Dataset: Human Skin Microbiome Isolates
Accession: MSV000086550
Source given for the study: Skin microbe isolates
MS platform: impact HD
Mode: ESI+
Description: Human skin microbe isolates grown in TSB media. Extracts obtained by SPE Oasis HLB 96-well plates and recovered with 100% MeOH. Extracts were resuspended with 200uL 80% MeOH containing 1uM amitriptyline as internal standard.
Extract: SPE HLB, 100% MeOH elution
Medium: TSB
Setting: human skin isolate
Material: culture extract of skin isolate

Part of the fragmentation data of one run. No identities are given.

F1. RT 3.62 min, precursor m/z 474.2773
72.0461  5%
136.0504  59%
137.0532  6%
177.1284  7%
187.0509  5%
191.1267  8%
197.1087  9%
204.0786  5%
227.1673  5%
235.1277  10%
237.1071  5%
254.2444  10%
256.2241  100%
257.2270  18%
263.1239  6%
280.2261  6%
363.2675  13%
381.2785  69%
382.2820  16%
399.2911  5%
452.3542  14%
470.3658  8%

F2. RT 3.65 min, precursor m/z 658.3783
70.0301  8%
120.0535  9%
169.1113  7%
183.1287  7%
195.0937  6%
211.1259  9%
217.1164  7%
245.0981  100%
246.1014  13%
308.1857  5%
342.1717  22%
343.1760  6%
358.2036  6%
427.2651  9%
455.2603  20%
456.2628  7%
472.2878  9%
486.2666  6%
555.3271  6%
583.3231  37%
584.3248  14%
638.3517  8%

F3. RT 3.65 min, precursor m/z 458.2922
86.0643  39%
124.0124  12%
170.0230  29%
185.1444  12%
187.0512  31%
191.1270  14%
204.0788  34%
216.0803  19%
256.2238  100%
257.2260  17%
288.1064  12%
297.2533  13%
305.1340  13%
355.2625  27%
355.2967  15%
364.2520  12%
371.2932  11%
381.2785  84%
382.2775  27%
399.2899  44%
400.2932  11%
426.3388  15%

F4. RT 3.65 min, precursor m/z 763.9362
70.0304  7%
86.0642  6%
126.0280  5%
183.1283  25%
188.0826  7%
189.0670  31%
195.0942  6%
211.1256  23%
229.1381  5%
263.1252  30%
264.1289  5%
308.1851  6%
360.1833  100%
361.1869  24%
382.1654  5%
658.8636  5%
659.3661  4%
707.3918  44%
707.8934  38%
708.3962  21%
708.8982  6%
763.9340  20%

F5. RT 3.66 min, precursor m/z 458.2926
72.0463  20%
86.0642  20%
101.0409  10%
158.0696  13%
159.0535  99%
170.0231  13%
176.0816  93%
187.0513  16%
204.0792  16%
216.0804  9%
238.2014  10%
256.2165  100%
257.2203  17%
284.2091  20%
297.2536  7%
355.2619  14%
381.2791  40%
382.2765  12%
399.2910  20%
441.3013  8%
442.2865  35%
443.2897  8%

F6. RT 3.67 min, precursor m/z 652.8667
116.0425  37%
169.1115  54%
197.1093  18%
226.1021  20%
227.0860  24%
242.1340  13%
245.1075  15%
292.1168  16%
296.1849  16%
310.1290  38%
342.1723  43%
381.2057  59%
409.2021  100%
410.2052  25%
427.2657  16%
455.2610  46%
480.2780  20%
508.2735  74%
509.2779  21%
583.3231  67%
584.3256  24%
607.3450  22%

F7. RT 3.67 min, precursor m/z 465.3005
72.0463  12%
86.0643  36%
119.0541  16%
191.1269  10%
195.0570  10%
200.0841  70%
201.0683  64%
218.0963  28%
230.0971  31%
239.1960  12%
241.0665  34%
256.2240  100%
257.2276  19%
297.2541  13%
319.1499  11%
355.2610  24%
355.2955  12%
364.2527  14%
381.2789  68%
382.2759  22%
399.2890  34%
426.3397  13%

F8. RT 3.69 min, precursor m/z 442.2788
72.0463  9%
155.0944  4%
168.1223  4%
171.1274  10%
177.1284  5%
187.0514  5%
191.1271  9%
197.1092  10%
199.1248  5%
204.0792  6%
216.0802  6%
227.1679  7%
254.2447  10%
256.2239  100%
257.2269  17%
280.2256  6%
297.2531  5%
298.2382  4%
363.2673  13%
381.2787  68%
382.2813  18%
399.2897  5%

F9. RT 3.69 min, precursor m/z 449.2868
72.0462  7%
119.0540  4%
155.0948  4%
171.1273  8%
177.1286  5%
191.1270  7%
197.1092  9%
199.1251  5%
200.0839  15%
201.0686  8%
212.0854  4%
227.1681  8%
230.0972  7%
241.0661  5%
254.2445  9%
256.2240  100%
257.2272  17%
280.2254  4%
363.2676  9%
381.2788  59%
382.2816  15%
399.2902  4%

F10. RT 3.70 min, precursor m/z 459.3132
72.0462  19%
101.0407  10%
131.0190  6%
158.0694  10%
159.0535  99%
160.0566  8%
176.0816  46%
177.0843  4%
238.2006  11%
239.2005  3%
256.2201  100%
257.2227  17%
258.1304  7%
282.1320  4%
284.2093  7%
360.7273  3%
381.2785  3%
424.7592  7%
441.3019  4%
442.2869  15%
443.2901  4%
459.3131  4%

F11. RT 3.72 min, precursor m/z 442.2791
72.0462  9%
155.0945  4%
168.1219  4%
171.1277  10%
177.1282  6%
187.0511  6%
191.1271  9%
197.1091  10%
199.1253  5%
204.0798  5%
216.0801  6%
227.1680  7%
254.2446  10%
256.2241  100%
257.2272  18%
280.2258  7%
297.2540  5%
298.2397  5%
363.2676  11%
381.2792  61%
382.2821  16%
399.2904  5%

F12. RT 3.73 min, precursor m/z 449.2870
72.0467  8%
101.0409  4%
171.1271  6%
174.0344  4%
177.1277  5%
191.1265  7%
197.1087  10%
199.1245  5%
200.0836  17%
201.0689  8%
227.1674  8%
230.0965  7%
241.0666  5%
254.2453  9%
256.2240  100%
257.2270  17%
277.0478  6%
280.2266  5%
298.2399  4%
363.2660  9%
381.2791  59%
382.2812  15%

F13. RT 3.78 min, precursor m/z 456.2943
86.0643  10%
177.1286  4%
185.1445  9%
191.1268  7%
197.1095  6%
200.0839  15%
201.0682  9%
211.1265  4%
212.0845  4%
213.1420  4%
227.1678  4%
230.0966  8%
241.0663  5%
254.2442  9%
256.2238  100%
257.2269  17%
280.2253  4%
363.2675  10%
381.2787  58%
382.2815  15%
399.2900  4%
452.3558  6%

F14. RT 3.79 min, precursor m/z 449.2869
72.0462  4%
86.0642  13%
168.1218  4%
177.1283  6%
185.1444  10%
187.0508  6%
191.1273  7%
197.1094  6%
204.0792  6%
211.1261  5%
213.1420  5%
216.0803  6%
254.2444  10%
256.2239  100%
257.2267  18%
280.2261  6%
297.2533  6%
298.2376  4%
363.2672  12%
381.2786  66%
382.2811  17%
399.2899  5%

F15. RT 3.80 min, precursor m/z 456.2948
86.0639  9%
168.1222  3%
177.1280  5%
185.1447  8%
191.1269  6%
197.1093  5%
200.0840  14%
201.0681  8%
213.1418  4%
230.0969  7%
241.0663  5%
254.2446  8%
256.2238  100%
257.2268  17%
280.2259  4%
297.2530  4%
363.2675  9%
381.2788  57%
382.2812  15%
399.2909  4%
424.7589  4%
452.3546  7%

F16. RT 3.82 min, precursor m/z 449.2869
72.0462  5%
86.0643  15%
168.1215  4%
177.1283  6%
185.1446  10%
187.0515  5%
191.1271  8%
197.1093  5%
204.0788  6%
211.1262  6%
213.1415  5%
216.0801  5%
254.2440  10%
256.2237  100%
257.2269  17%
280.2258  6%
297.2530  6%
298.2387  4%
363.2674  13%
381.2785  66%
382.2815  17%
399.2908  5%

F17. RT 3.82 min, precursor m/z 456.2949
86.0642  9%
185.1445  7%
191.1266  5%
197.1090  5%
200.0840  13%
201.0683  7%
211.1262  5%
213.1418  4%
218.0961  4%
230.0969  7%
241.0665  5%
254.2443  9%
256.2238  100%
257.2268  15%
280.2249  4%
297.2538  4%
363.2671  9%
381.2785  53%
382.2806  14%
399.2897  4%
424.7582  4%
452.3539  5%

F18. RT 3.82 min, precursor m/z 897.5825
169.1115  1%
189.0676  1%
211.1249  1%
239.1232  1%
256.2236  24%
257.2265  4%
305.1336  1%
338.1996  1%
360.1820  1%
364.2506  1%
409.2006  1%
437.1975  1%
477.3416  1%
517.2957  1%
642.3458  2%
643.3497  1%
853.5569  1%
879.5718  4%
880.5681  2%
881.5707  1%
895.5685  1%
897.5815  100%

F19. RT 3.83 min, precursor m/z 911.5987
169.1119  1%
189.0674  1%
211.1258  1%
229.1388  1%
230.0989  1%
256.2238  24%
257.2263  4%
263.1260  1%
319.1490  1%
338.1997  1%
360.1833  1%
364.2518  1%
437.1961  1%
439.2509  1%
531.3109  1%
656.3616  2%
657.3657  1%
893.5867  4%
894.5812  2%
895.5871  1%
909.5818  1%
911.5977  100%

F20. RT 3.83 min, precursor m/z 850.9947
86.0641  18%
169.1118  54%
183.1287  23%
197.1102  14%
211.1260  28%
231.1538  53%
324.2180  16%
338.1247  28%
381.2059  25%
409.2016  100%
410.2045  22%
437.1978  83%
438.2012  21%
441.3016  44%
480.2773  16%
489.2353  13%
508.2735  71%
509.2766  21%
550.2859  38%
583.3238  14%
607.3412  31%
629.3268  13%

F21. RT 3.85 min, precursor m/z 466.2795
120.0530  36%
121.0567  4%
187.0514  4%
191.1262  7%
197.1090  9%
204.0795  4%
216.0814  4%
219.1317  7%
227.1683  5%
247.1281  5%
249.1072  4%
254.2443  8%
256.2236  100%
257.2265  17%
280.2263  6%
297.2523  4%
363.2663  10%
381.2779  56%
382.2816  15%
399.2909  4%
431.7652  4%
452.3549  9%

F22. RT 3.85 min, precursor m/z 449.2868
86.0639  14%
168.1218  5%
177.1278  6%
185.1442  8%
191.1266  5%
197.1092  5%
204.0783  6%
211.1252  6%
216.0786  5%
254.2447  8%
256.2237  100%
257.2266  15%
280.2233  6%
297.2530  6%
315.2659  4%
363.2664  11%
381.2781  64%
382.2809  14%
399.2898  5%
447.2315  4%
447.2662  7%
449.2810  8%

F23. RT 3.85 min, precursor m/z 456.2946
86.0639  12%
119.0532  5%
177.1268  4%
185.1439  7%
191.1251  5%
197.1092  6%
200.0833  10%
201.0698  5%
211.1262  6%
213.1427  4%
230.0986  5%
254.2453  10%
256.2237  100%
257.2265  17%
266.1142  5%
297.2544  4%
298.0715  4%
324.1225  4%
363.2675  10%
381.2781  54%
382.2815  18%
399.2861  5%

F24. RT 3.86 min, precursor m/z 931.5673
120.0534  1%
169.1115  1%
189.0680  3%
197.1103  1%
211.1276  1%
225.1062  1%
229.1363  1%
256.2238  25%
257.2264  4%
263.1257  1%
360.1833  1%
372.1826  1%
409.2025  1%
551.2796  1%
583.3202  2%
676.3334  2%
677.3325  1%
913.5580  4%
914.5544  2%
927.6115  1%
929.6106  2%
931.5669  100%

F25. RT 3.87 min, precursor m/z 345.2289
81.0382  8%
83.0529  7%
87.0234  28%
88.0071  21%
93.0394  8%
95.0539  23%
97.0341  7%
97.0701  9%
107.0556  9%
109.0720  11%
116.0061  20%
121.0733  24%
133.0350  93%
135.0907  17%
177.1430  26%
234.1332  10%
256.2239  25%
282.2772  100%
283.2800  17%
284.2562  44%
285.2594  8%
310.1899  11%

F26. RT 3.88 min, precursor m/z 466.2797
86.0642  11%
191.1272  4%
199.1612  6%
200.0838  9%
201.0683  5%
211.1260  5%
230.0970  4%
234.1765  4%
241.0657  3%
254.2443  6%
256.2237  100%
257.2266  17%
280.2258  3%
297.2534  3%
363.2668  7%
381.2785  42%
382.2810  12%
399.2895  3%
423.2556  3%
431.7661  7%
432.2679  3%
458.2807  3%

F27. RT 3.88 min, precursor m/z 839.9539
86.0646  17%
169.1116  28%
189.0669  35%
227.0863  31%
229.1390  13%
263.1259  31%
310.1298  15%
340.1766  12%
360.1830  20%
381.2048  34%
409.2019  93%
410.2026  25%
455.2613  18%
480.2770  25%
489.2362  32%
508.2744  100%
509.2781  27%
583.3223  29%
584.3144  29%
607.3448  40%
608.3451  14%
809.4185  14%

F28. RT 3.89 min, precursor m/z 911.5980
211.1262  1%
239.1237  1%
256.2239  20%
257.2270  3%
305.1347  1%
352.2133  1%
364.2515  1%
477.3397  1%
531.3121  1%
656.3627  2%
657.3671  1%
893.5871  4%
894.5866  2%
895.5880  1%
911.5975  100%

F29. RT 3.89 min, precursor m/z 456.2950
86.0642  26%
168.1217  4%
177.1279  5%
187.0508  5%
191.1270  8%
199.1613  10%
204.0791  7%
211.1260  10%
215.1208  4%
216.0798  5%
227.1588  4%
234.1762  6%
254.2447  10%
256.2237  100%
257.2271  18%
280.2249  6%
297.2529  5%
298.2380  4%
363.2670  13%
381.2781  70%
382.2811  18%
399.2894  5%

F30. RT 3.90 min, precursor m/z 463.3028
86.0641  16%
177.1279  4%
191.1271  5%
199.1611  7%
200.0836  14%
201.0681  7%
211.1258  7%
215.1214  3%
227.1580  3%
230.0974  6%
234.1761  6%
241.0656  5%
254.2439  8%
256.2238  100%
257.2269  15%
280.2256  4%
297.2531  4%
363.2658  8%
381.2782  53%
382.2812  13%
399.2903  4%
431.7664  4%

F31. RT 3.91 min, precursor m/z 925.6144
239.1236  1%
256.2238  21%
257.2272  3%
319.1519  1%
364.2534  1%
477.3389  1%
545.3281  1%
670.3781  2%
671.3817  1%
907.6038  4%
908.6042  2%
909.6048  1%
925.6136  100%

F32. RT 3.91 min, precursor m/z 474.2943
86.0637  4%
120.0539  6%
211.1263  3%
254.2447  3%
256.2236  100%
257.2267  17%
284.2571  2%
363.2660  3%
374.7428  3%
381.2781  17%
382.2818  4%
399.2905  2%
429.7694  4%
430.2676  3%
438.7743  14%
439.2761  8%
439.7780  3%
452.2802  3%
465.2888  5%
465.7897  4%
466.3716  3%
474.2937  71%

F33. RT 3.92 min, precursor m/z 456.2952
86.0640  28%
170.0232  4%
177.1275  7%
187.0502  5%
191.1267  8%
199.1610  10%
204.0784  6%
211.1260  10%
215.1213  4%
216.0804  5%
234.1774  7%
254.2444  9%
256.2237  100%
257.2269  18%
280.2253  6%
297.2526  5%
298.2349  4%
363.2669  12%
364.2639  4%
381.2780  65%
382.2817  17%
399.2899  5%

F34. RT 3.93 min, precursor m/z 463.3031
86.0639  15%
191.1260  5%
199.1606  6%
200.0836  12%
201.0674  8%
211.1254  7%
215.1212  4%
227.1576  4%
230.0961  8%
234.1760  4%
241.0655  4%
254.2445  7%
256.2239  100%
257.2269  15%
280.2257  4%
297.2522  4%
363.2658  9%
364.2666  4%
381.2781  56%
382.2808  10%
431.7682  5%
461.2476  5%

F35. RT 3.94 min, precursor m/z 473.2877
86.0641  11%
120.0533  34%
168.1214  5%
177.1275  4%
191.1271  6%
204.0794  5%
211.1259  10%
221.1107  5%
233.1480  8%
234.1772  5%
254.2444  8%
256.2234  100%
257.2270  16%
261.1458  5%
280.2261  5%
284.2579  15%
363.2678  11%
381.2778  60%
382.2800  18%
399.2888  5%
438.7753  7%
466.3711  8%

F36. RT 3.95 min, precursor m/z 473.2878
86.0644  12%
120.0534  38%
177.1293  6%
191.1273  6%
204.0784  5%
211.1259  9%
233.1475  8%
234.1760  5%
249.1082  5%
254.2441  9%
256.2235  100%
257.2259  17%
261.1457  5%
284.2570  36%
285.2603  7%
297.2537  6%
363.2669  13%
381.2774  57%
382.2816  16%
399.2903  5%
438.7748  8%
466.3698  8%

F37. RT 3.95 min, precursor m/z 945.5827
86.0648  1%
169.1124  2%
183.1277  1%
189.0659  1%
205.0773  1%
211.1253  1%
229.1378  1%
231.1527  1%
256.2239  25%
257.2271  4%
263.1247  1%
304.1519  1%
360.1836  2%
364.2526  1%
409.2003  2%
437.1980  1%
508.2727  1%
550.2843  1%
690.3484  2%
927.5729  4%
928.5728  2%
945.5825  100%

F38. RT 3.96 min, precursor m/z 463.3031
72.0459  5%
119.0548  5%
171.1285  6%
197.1089  8%
199.1255  4%
200.0839  10%
201.0684  8%
205.1435  7%
230.0962  9%
241.0656  5%
256.2238  21%
282.2794  8%
284.2567  100%
285.2594  18%
325.2858  4%
381.2768  9%
391.2996  8%
409.3105  48%
410.3136  13%
431.7661  6%
460.2773  5%
461.2469  5%

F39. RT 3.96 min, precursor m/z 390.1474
86.0635  10%
94.9821  9%
122.9806  67%
130.0376  8%
133.0392  11%
149.0350  12%
159.0206  76%
173.0372  8%
176.0488  13%
177.0338  36%
180.0815  15%
190.0656  12%
197.0766  13%
208.0768  13%
215.0889  100%
216.0915  14%
232.1165  80%
233.1007  67%
234.1074  9%
241.1383  9%
250.1281  52%
251.1322  7%

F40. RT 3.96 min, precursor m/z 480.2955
86.0641  14%
120.0532  30%
187.0501  7%
191.1262  8%
200.0822  7%
201.0692  7%
211.1251  6%
221.1099  6%
233.1478  9%
254.2431  10%
256.2239  100%
257.2258  16%
284.2579  7%
363.2643  5%
381.2781  41%
382.2824  9%
383.2928  6%
448.7632  5%
466.3715  7%
475.2737  5%
477.2777  33%
478.2818  16%

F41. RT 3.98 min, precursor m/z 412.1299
70.0302  2%
115.0571  3%
116.0419  4%
120.0523  3%
129.0754  3%
130.0390  6%
155.0837  3%
166.1367  3%
167.0029  2%
185.0533  3%
195.0329  4%
213.0496  3%
231.1136  3%
238.1656  3%
272.1108  20%
273.1169  5%
384.1354  4%
394.1194  5%
394.2892  3%
409.2498  8%
410.2501  6%
412.1302  100%

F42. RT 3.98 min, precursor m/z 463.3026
72.0460  7%
155.0578  8%
171.1275  11%
183.0523  6%
197.1075  8%
200.0819  8%
201.0674  9%
201.0996  7%
205.1446  7%
230.0964  7%
256.2240  30%
257.2258  10%
282.2780  9%
284.2565  100%
285.2621  23%
381.2780  15%
409.3113  46%
410.3129  13%
431.7660  9%
460.2867  7%
461.2496  17%
461.2787  15%

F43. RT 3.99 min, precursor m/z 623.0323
189.0665  8%
289.9303  6%
290.9157  4%
329.9477  4%
331.9445  12%
351.9508  8%
353.9456  4%
393.9629  19%
413.9712  14%
415.9660  13%
455.9814  19%
457.9783  7%
475.9891  22%
477.9854  37%
540.0039  99%
541.0066  12%
558.0160  31%
623.0318  100%

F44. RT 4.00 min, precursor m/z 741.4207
86.0643  2%
183.1284  3%
211.1264  3%
227.1009  11%
228.1041  2%
231.1527  5%
255.0980  50%
256.1011  9%
283.0945  100%
284.0982  19%
285.1001  2%
352.1564  2%
380.1523  88%
381.1560  22%
382.1581  3%
441.3015  2%
465.2450  9%
466.2495  3%
493.2402  23%
494.2433  8%
606.3270  4%
607.3324  2%

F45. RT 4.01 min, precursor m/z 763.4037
171.0551  1%
189.0677  4%
229.1378  2%
255.0975  2%
283.0952  3%
364.2130  4%
380.1529  4%
463.2843  19%
464.2878  4%
493.2421  1%
533.2360  2%
551.2482  2%
618.3270  4%
619.3266  2%
646.3228  7%
647.3249  3%
664.3333  15%
665.3361  6%
717.3976  2%
745.3933  11%
746.3968  6%
763.4026  100%

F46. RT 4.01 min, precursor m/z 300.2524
83.0544  2%
95.0545  2%
97.0703  2%
121.0742  3%
123.0901  3%
125.0703  1%
130.0365  1%
135.0927  2%
144.0210  2%
149.1069  3%
163.1248  1%
177.1443  1%
205.1761  4%
223.1884  10%
237.2168  3%
240.2160  29%
241.2208  5%
258.2286  12%
259.2307  2%
265.2129  7%
282.2391  3%
300.2523  100%

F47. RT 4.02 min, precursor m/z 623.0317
125.9639  4%
189.0663  8%
289.9307  6%
331.9433  11%
351.9508  8%
373.9567  5%
393.9631  19%
413.9711  11%
415.9664  11%
455.9835  19%
457.9810  5%
475.9898  20%
477.9861  33%
540.0045  99%
541.0073  10%
558.0161  31%
623.0320  100%

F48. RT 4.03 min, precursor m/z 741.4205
86.0645  4%
183.1286  3%
211.1267  3%
227.1011  10%
231.1540  4%
255.0979  54%
256.1013  9%
263.1241  1%
283.0946  100%
284.0981  15%
285.1001  2%
352.1567  2%
380.1527  87%
381.1552  21%
382.1592  3%
441.3028  2%
465.2449  9%
466.2488  3%
493.2404  23%
494.2437  8%
606.3282  4%
607.3330  2%

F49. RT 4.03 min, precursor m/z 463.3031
86.0641  14%
182.1385  7%
185.1438  10%
187.0508  5%
191.1443  5%
197.1088  8%
204.0787  7%
205.1438  11%
211.1266  5%
213.1402  6%
216.0795  8%
241.1840  6%
282.2779  11%
284.2567  100%
285.2596  19%
308.2582  5%
325.2872  5%
326.2710  5%
391.2988  13%
409.3106  69%
410.3132  20%
427.3217  6%

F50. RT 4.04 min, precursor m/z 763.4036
70.0304  5%
84.0488  3%
86.0278  4%
86.0643  5%
120.0528  5%
189.0676  11%
229.1385  4%
263.1238  4%
283.0945  4%
360.1826  4%
364.2118  6%
463.2836  22%
464.2884  5%
551.2485  3%
618.3257  6%
646.3209  8%
664.3318  16%
665.3359  8%
745.3875  13%
746.4019  5%
747.3969  3%
763.4036  100%

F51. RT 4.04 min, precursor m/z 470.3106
72.0461  3%
86.0640  7%
185.1449  5%
197.1082  4%
200.0834  11%
201.0678  5%
205.1441  5%
213.1407  3%
218.0952  3%
230.0967  6%
241.0668  4%
282.2782  6%
284.2567  100%
285.2598  16%
308.2572  3%
325.2866  3%
391.2992  8%
409.3116  41%
410.3138  13%
427.3222  3%
430.2633  3%
438.7735  7%

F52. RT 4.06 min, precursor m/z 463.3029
72.0460  5%
86.0642  17%
182.1379  6%
185.1446  10%
196.1373  6%
197.1099  8%
204.0791  7%
205.1442  9%
211.1265  10%
216.0804  5%
256.2233  5%
282.2787  10%
284.2570  100%
285.2594  19%
308.2590  7%
325.2840  6%
391.2999  14%
392.3007  5%
409.3109  68%
410.3140  20%
427.3197  6%
463.2984  5%

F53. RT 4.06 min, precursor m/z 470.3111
86.0646  8%
120.0535  4%
185.1446  6%
191.1455  4%
197.1084  6%
200.0832  11%
201.0691  6%
205.1437  7%
211.1247  4%
213.1431  4%
230.0984  5%
282.2778  6%
284.2565  100%
285.2593  19%
308.2589  4%
325.2849  4%
391.2990  9%
409.3094  40%
410.3115  12%
427.3201  5%
438.7757  8%
467.2865  4%

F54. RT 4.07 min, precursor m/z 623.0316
289.9303  7%
290.9148  4%
291.9248  4%
323.1833  8%
331.9442  11%
351.9497  9%
373.9554  4%
393.9635  22%
413.9715  12%
415.9665  12%
455.9822  20%
457.9779  7%
475.9893  22%
477.9854  39%
540.0041  97%
541.0054  11%
558.0156  34%
621.3873  4%
623.0316  100%

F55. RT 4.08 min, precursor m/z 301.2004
67.0181  4%
69.9937  4%
73.9893  17%
81.0364  17%
83.0531  4%
85.0690  6%
87.0232  40%
88.0070  16%
95.0548  61%
96.0584  4%
97.9935  7%
98.9770  13%
109.0719  22%
116.0057  32%
133.0348  100%
134.0385  5%
151.1243  14%
169.1362  4%
186.1649  76%
187.1693  6%
271.0943  5%
284.1732  8%

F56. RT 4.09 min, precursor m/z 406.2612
123.0267  1%
222.1042  3%
225.1310  1%
246.1056  5%
247.1085  1%
264.1178  14%
265.1191  2%
266.1243  1%
308.1118  1%
350.1208  1%
351.1318  6%
352.1343  1%
388.2517  1%
406.2609  100%

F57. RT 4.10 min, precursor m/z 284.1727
69.0345  4%
69.9964  2%
81.0360  9%
83.0532  3%
87.0237  2%
88.0068  14%
88.0434  6%
95.0542  63%
96.0573  4%
97.0707  3%
97.9927  9%
98.9773  21%
102.0611  7%
109.0727  14%
116.0057  11%
116.0776  3%
121.0753  3%
130.0960  4%
169.1373  3%
186.1649  100%
187.1679  12%
210.1652  2%

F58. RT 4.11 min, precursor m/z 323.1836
95.0542  2%
109.9926  3%
124.9747  2%
127.9756  2%
137.9911  13%
138.9939  2%
155.0190  100%
156.0224  5%
188.9996  2%
242.1296  4%
260.1368  4%
278.1560  2%
286.1571  3%
295.1562  7%
296.1629  4%
303.0479  2%
304.0473  2%
306.1547  16%
307.1598  2%
313.1678  11%
314.1715  9%
323.1832  44%

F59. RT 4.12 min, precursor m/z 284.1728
67.0191  4%
69.0347  5%
69.9939  4%
81.0377  11%
83.0518  6%
85.0693  10%
87.0214  5%
88.0074  21%
88.0434  8%
93.0388  6%
95.0543  65%
97.9926  9%
98.9774  37%
102.0623  5%
107.0571  7%
109.0730  16%
116.0061  8%
151.1245  9%
168.1526  4%
169.1403  4%
186.1652  100%
187.1668  14%

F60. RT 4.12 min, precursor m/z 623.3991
133.0343  2%
155.0194  15%
229.1381  3%
284.1730  3%
289.9310  2%
306.1556  10%
313.1690  4%
323.1837  100%
324.1870  18%
325.1887  2%
331.9427  3%
351.9499  2%
393.9628  7%
413.9706  4%
415.9673  4%
455.9825  6%
457.9787  2%
475.9896  7%
477.9849  13%
540.0044  32%
541.0056  3%
558.0158  10%
